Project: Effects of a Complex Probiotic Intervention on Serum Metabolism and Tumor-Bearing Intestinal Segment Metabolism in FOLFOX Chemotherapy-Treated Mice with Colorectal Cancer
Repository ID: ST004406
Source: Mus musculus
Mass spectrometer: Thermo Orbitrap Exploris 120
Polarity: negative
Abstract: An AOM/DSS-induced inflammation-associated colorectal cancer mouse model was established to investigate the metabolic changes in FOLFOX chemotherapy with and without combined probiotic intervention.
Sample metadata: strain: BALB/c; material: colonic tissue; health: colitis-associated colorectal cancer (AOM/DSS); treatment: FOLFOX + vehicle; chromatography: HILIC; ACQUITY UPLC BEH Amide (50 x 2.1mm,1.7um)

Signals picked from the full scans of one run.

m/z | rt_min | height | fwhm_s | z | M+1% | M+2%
503.140 | 2.64 | 1.3e5 | 6 | - | - | -
280.008 | 2.64 | 1.3e5 | 5 | - | - | -
569.120 | 2.64 | 1.2e5 | 3 | - | - | -
228.083 | 2.65 | 6.5e5 | 7 | - | - | -
226.057 | 2.65 | 5.4e5 | 3 | - | - | -
142.050 | 2.65 | 2.2e5 | 4 | - | - | -
354.101 | 2.65 | 2.1e5 | 5 | - | - | -
364.086 | 2.65 | 1.7e5 | 7 | - | - | -
179.020 | 2.65 | 1.2e5 | 4 | - | - | -
283.077 | 2.67 | 1.3e6 | 5 | 1 | 8 | -
187.108 | 2.67 | 2.9e5 | 3 | - | - | -
245.042 | 2.67 | 1.6e5 | 7 | - | - | -
419.115 | 2.67 | 1.3e5 | 5 | - | - | -
156.052 | 2.68 | 4.0e5 | 6 | - | - | -
282.982 | 2.68 | 2.2e5 | 9 | - | - | -
144.066 | 2.68 | 1.6e5 | 4 | - | - | -
253.092 | 2.68 | 1.2e5 | 4 | - | - | -
299.072 | 2.69 | 1.2e6 | 5 | 1 | 9 | -
130.050 | 2.69 | 1.1e6 | 4 | - | - | -
340.020 | 2.69 | 3.1e5 | 9 | - | - | -
324.042 | 2.69 | 2.2e5 | 9 | 1 | 19 | -
99.006 | 2.69 | 1.9e5 | 8 | - | - | -
422.022 | 2.69 | 1.5e5 | 8 | - | - | -
125.900 | 2.69 | 1.3e5 | 60 | - | - | -
272.061 | 2.70 | 1.5e6 | 7 | 1 | 13 | -
181.071 | 2.70 | 8.3e5 | 5 | 1 | 6 | -
267.008 | 2.70 | 6.5e5 | 9 | - | - | -
237.087 | 2.70 | 6.1e5 | 3 | - | - | -
219.048 | 2.70 | 4.9e5 | 6 | - | - | -
228.993 | 2.70 | 1.5e5 | 7 | - | - | -
229.007 | 2.70 | 1.3e5 | 8 | - | - | -
236.004 | 2.71 | 1.2e6 | 7 | 1 | 7 | -
244.043 | 2.71 | 7.2e5 | 6 | - | - | -
253.030 | 2.71 | 5.0e5 | 8 | 1 | 12 | -
142.020 | 2.71 | 2.9e5 | 33 | - | - | -
319.076 | 2.71 | 1.7e5 | 3 | - | - | -
330.122 | 2.71 | 1.2e5 | 3 | - | - | -
290.054 | 2.72 | 1.5e6 | 4 | 1 | 17 | 17
306.032 | 2.72 | 1.1e6 | 4 | 1 | 9 | 5
230.046 | 2.72 | 1.1e6 | 4 | 1 | 8 | -
328.106 | 2.72 | 6.5e5 | 3 | - | - | -
372.057 | 2.72 | 5.2e5 | 4 | 1 | 23 | 20
233.020 | 2.72 | 5.1e5 | 4 | - | - | -
388.034 | 2.72 | 5.0e5 | 4 | - | - | -
226.996 | 2.72 | 4.6e5 | 7 | - | - | -
246.020 | 2.72 | 3.3e5 | 4 | - | - | -
293.029 | 2.72 | 3.3e5 | 4 | 1 | 18 | 17
259.012 | 2.72 | 2.5e5 | 4 | - | - | -
379.084 | 2.72 | 2.2e5 | 3 | - | - | -
309.006 | 2.72 | 2.1e5 | 4 | - | - | -
314.063 | 2.72 | 1.9e5 | 6 | - | - | -
470.035 | 2.72 | 1.9e5 | 4 | - | - | -
448.043 | 2.72 | 1.8e5 | 3 | - | - | -
229.144 | 2.72 | 1.7e5 | 4 | - | - | -
404.008 | 2.72 | 1.6e5 | 4 | - | - | -
391.008 | 2.72 | 1.5e5 | 3 | - | - | -
375.031 | 2.72 | 1.4e5 | 3 | - | - | -
157.025 | 2.72 | 1.2e5 | 4 | - | - | -
413.072 | 2.72 | 1.2e5 | 3 | - | - | -
395.061 | 2.72 | 1.2e5 | 3 | - | - | -
312.049 | 2.72 | 1.2e5 | 3 | - | - | -
486.010 | 2.72 | 1.2e5 | 3 | - | - | -
215.032 | 2.73 | 6.2e5 | 4 | - | - | -
211.000 | 2.73 | 5.9e5 | 4 | - | - | -
244.066 | 2.73 | 4.8e5 | 6 | - | - | -
162.939 | 2.73 | 2.4e5 | 6 | - | - | -
258.145 | 2.73 | 2.3e5 | 3 | - | - | -
357.107 | 2.73 | 1.4e5 | 3 | - | - | -
197.021 | 2.73 | 1.3e5 | 4 | - | - | -
284.061 | 2.73 | 1.3e5 | 5 | - | - | -
143.034 | 2.73 | 1.3e5 | 6 | - | - | -
454.060 | 2.73 | 1.3e5 | 3 | - | - | -
219.977 | 2.75 | 9.3e5 | 8 | - | - | -
283.028 | 2.75 | 7.2e5 | 7 | 1 | 17 | 14
299.005 | 2.75 | 6.9e5 | 8 | - | - | -
359.013 | 2.75 | 5.7e5 | 7 | 1 | 21 | 15
203.999 | 2.75 | 4.6e5 | 7 | - | - | -
143.991 | 2.75 | 4.0e5 | 8 | - | - | -
381.006 | 2.75 | 2.9e5 | 7 | - | - | -
374.991 | 2.75 | 2.3e5 | 6 | - | - | -
235.973 | 2.75 | 2.2e5 | 11 | - | - | -
222.951 | 2.75 | 2.1e5 | 7 | - | - | -
365.031 | 2.75 | 2.0e5 | 6 | - | - | -
301.979 | 2.75 | 2.0e5 | 7 | - | - | -
173.092 | 2.75 | 1.9e5 | 3 | - | - | -
286.002 | 2.75 | 1.8e5 | 6 | - | - | -
441.016 | 2.75 | 1.7e5 | 3 | - | - | -
223.019 | 2.75 | 1.7e5 | 8 | - | - | -
220.995 | 2.75 | 1.7e5 | 10 | - | - | -
396.981 | 2.75 | 1.6e5 | 7 | - | - | -
206.974 | 2.75 | 1.5e5 | 6 | - | - | -
361.988 | 2.75 | 1.4e5 | 6 | - | - | -
314.979 | 2.75 | 1.3e5 | 8 | - | - | -
187.108 | 2.76 | 3.2e5 | 3 | - | - | -
343.036 | 2.76 | 3.0e5 | 7 | 1 | 34 | 22
174.992 | 2.76 | 2.4e5 | 8 | - | - | -
234.975 | 2.76 | 1.9e5 | 10 | - | - | -
116.928 | 2.76 | 1.8e5 | 9 | - | - | -
137.035 | 2.77 | 1.3e6 | 3 | - | - | -
302.072 | 2.77 | 6.0e5 | 6 | - | - | -
